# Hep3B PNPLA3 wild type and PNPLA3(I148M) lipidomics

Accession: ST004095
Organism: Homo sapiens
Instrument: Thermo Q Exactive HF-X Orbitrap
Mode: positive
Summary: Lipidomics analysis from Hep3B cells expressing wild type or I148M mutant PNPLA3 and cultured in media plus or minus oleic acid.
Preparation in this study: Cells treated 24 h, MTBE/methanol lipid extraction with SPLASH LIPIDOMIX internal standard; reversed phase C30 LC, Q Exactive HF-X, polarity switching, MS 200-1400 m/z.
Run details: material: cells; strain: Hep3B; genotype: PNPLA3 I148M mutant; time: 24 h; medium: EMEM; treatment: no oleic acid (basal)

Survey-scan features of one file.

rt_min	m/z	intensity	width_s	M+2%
22.99	969.882	4.8e6	6	25
22.99	1020.952	1.8e6	6	29
22.99	986.857	8.5e5	4	-
22.99	1030.974	8.3e5	15	-
22.99	551.504	7.0e5	6	-
23.07	738.713	6.0e5	7	-
23.08	1031.975	6.8e5	16	-
23.12	1071.004	6.1e5	8	35
23.16	1004.958	3.0e6	8	27
23.18	1331.250	2.2e6	6	59
23.18	760.690	6.3e5	50	-
23.20	1241.021	9.3e5	6	52
23.23	850.786	4.8e6	4	-
23.23	876.801	4.1e6	4	-
23.23	902.817	2.3e6	4	-
23.23	824.770	2.3e6	4	-
23.23	848.770	2.2e6	4	-
23.23	822.755	1.9e6	4	-
23.23	778.744	1.1e6	6	-
23.23	874.787	1.0e6	5	-
23.23	717.612	9.3e5	155	-
23.23	796.739	6.6e5	6	-
23.24	978.943	3.3e6	5	24
23.24	948.929	5.8e5	8	-
23.30	922.916	7.1e5	7	27
23.33	1044.990	1.8e6	16	33
23.35	565.567	9.5e5	183	-
23.35	808.754	8.7e5	7	20
23.36	1492.372	2.4e6	6	65
23.36	779.740	1.3e6	7	20
23.36	757.684	9.6e5	6	-
23.36	1104.046	8.7e5	6	52
23.36	1470.395	7.1e5	6	75
23.36	773.656	6.2e5	6	-
23.36	243.211	5.7e5	6	-
23.39	1514.438	1.2e6	7	38
23.41	1281.052	3.9e6	5	48
23.41	1513.437	6.6e5	6	-
23.42	778.744	8.1e5	6	-
23.53	997.913	8.4e5	6	26
23.61	369.351	4.4e6	9	4
23.61	1435.390	1.1e6	5	50
23.61	383.367	6.0e5	6	-
23.73	1399.313	1.1e6	7	64
23.93	1047.005	6.5e5	15	-
24.02	780.759	3.8e6	7	15
24.04	1543.485	5.1e6	5	66
24.04	1548.436	6.6e5	5	74
24.09	760.676	5.9e5	17	-
24.16	1020.988	9.1e5	7	31
24.26	271.151	1.7e6	159	-
24.35	1491.453	3.8e6	5	64
24.35	754.743	1.0e6	7	17
24.35	1496.404	5.9e5	6	74
24.45	760.675	6.6e5	14	-
24.66	234.097	1.2e6	159	-
24.77	369.351	7.6e5	9	-
24.91	760.690	6.7e5	96	-
24.97	504.041	8.4e5	11	42
25.02	213.087	1.5e6	5	-
25.03	226.952	5.2e6	5	-
25.03	294.939	1.4e6	5	-
25.03	362.926	1.3e6	5	-
25.03	217.105	1.2e6	186	-
25.03	430.914	1.2e6	5	-
25.03	498.901	6.0e5	5	-
25.05	288.922	1.3e6	5	-
25.05	272.944	8.5e5	5	16
25.05	242.926	8.1e5	4	-
25.05	220.935	7.4e5	7	-
25.05	356.909	5.8e5	5	-
25.06	249.155	8.8e5	7	14
25.08	230.124	1.7e6	7	14
25.08	211.093	5.7e5	10	-
25.15	205.075	6.5e5	14	-
25.16	246.101	2.8e6	12	-
25.16	732.554	2.4e6	7	29
25.16	760.585	2.0e6	8	12
25.16	758.569	8.5e5	4	-
25.16	550.875	5.7e5	5	8
25.16	706.538	5.7e5	8	-
25.18	227.070	4.1e6	15	-
25.18	316.002	6.8e5	14	-
25.30	208.039	1.8e6	28	-
